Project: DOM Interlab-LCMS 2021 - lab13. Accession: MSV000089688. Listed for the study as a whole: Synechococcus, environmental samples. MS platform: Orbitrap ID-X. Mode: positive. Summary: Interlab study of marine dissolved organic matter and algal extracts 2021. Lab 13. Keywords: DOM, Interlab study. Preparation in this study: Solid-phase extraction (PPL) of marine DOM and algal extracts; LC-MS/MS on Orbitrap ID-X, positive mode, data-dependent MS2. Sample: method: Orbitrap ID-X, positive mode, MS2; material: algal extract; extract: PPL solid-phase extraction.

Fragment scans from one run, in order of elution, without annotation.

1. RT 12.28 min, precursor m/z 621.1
strong (>30%): 621.1
medium (5-30%): 371.5 273.3 290.5 313.6 308.5 382.6
weak (<5%): 364.6 314.6 291.5 251.3 95.2 383.6 291.4 309.5 173.5 81.2 371.4 146.8 146.8 523.2 603.1

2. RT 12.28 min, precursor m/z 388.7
strong (>30%): 388.7
medium (5-30%): 173.5
weak (<5%): 388.8 347.6 388.7 388.7 139.3 125.2 95.2 347.6 109.2 388.6 353.6 68.5 357.6 111.2 230.9 177.7 65.0 106.7 112.4 64.8

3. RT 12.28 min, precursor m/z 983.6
strong (>30%): 311.6 173.5 506.9 505.9 312.6 589.1
medium (5-30%): 465.8 466.8 606.1 229.4 173.5 277.5 351.6 607.1 137.2 875.5 173.6 844.5 173.5 313.6 390.0 269.4

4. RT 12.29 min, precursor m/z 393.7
strong (>30%): 393.7 195.3 173.5
medium (5-30%): 173.5 393.6 89.1 137.2 109.2 133.2 107.2 95.2 307.5 123.2 127.2 149.2 335.7 177.2 337.8 186.7 69.1 129.8 137.1

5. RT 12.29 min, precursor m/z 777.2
strong (>30%): 551.0 552.0 313.6 220.4
medium (5-30%): 312.5 777.2 173.5 133.2 146.9 311.6 558.9 653.5 571.2 264.6 292.9 146.9 185.0 260.1 146.8 169.1 204.1 168.7

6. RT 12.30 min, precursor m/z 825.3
strong (>30%): 465.8 311.6 229.4 466.8 173.5
medium (5-30%): 825.3 312.6 313.6 109.2 155.3 173.6 230.4 599.1 173.3 598.1 482.9 170.3
weak (<5%): 569.9 314.6 525.2 325.6 263.5

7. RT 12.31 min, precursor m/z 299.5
strong (>30%): 299.5
medium (5-30%): 281.4 253.4 257.4 267.5 258.5 113.2 95.2 85.2 229.3 139.2
weak (<5%): 225.3 146.8 141.2 173.5 249.4 97.2 146.8 146.9 173.1 227.0 260.1

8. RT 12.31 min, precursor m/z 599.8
strong (>30%): 291.4 251.3
medium (5-30%): 292.4 349.5 252.3 263.3
weak (<5%): 350.5 99.2 175.2 117.2

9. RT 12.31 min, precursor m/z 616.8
strong (>30%): 291.4 251.3
medium (5-30%): 349.5 292.4 263.3 252.3 599.8 350.5
weak (<5%): 173.5 600.8 355.6 99.2 175.2

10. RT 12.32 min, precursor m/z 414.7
strong (>30%): 414.7 136.2
weak (<5%): 137.2 81.2 109.2 137.2 146.9 83.2 414.8 173.5 414.6 146.8 121.2 133.2 146.9 137.2 125.2

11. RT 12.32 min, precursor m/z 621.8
strong (>30%): 622.1
medium (5-30%): 621.8 371.5 273.3 290.5 622.0 291.5 173.5
weak (<5%): 314.4 314.6 383.6 372.5 382.6 313.6 308.5 251.3 604.1 274.3 441.8 309.5 585.9 234.0

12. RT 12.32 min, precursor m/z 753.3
strong (>30%): 591.1 753.3 592.1 313.6
medium (5-30%): 555.9 173.5 556.9 311.6 173.5 260.5 319.5 314.6 352.6 753.2 312.6 257.5 156.5 604.9 345.0 485.1 468.6 405.1
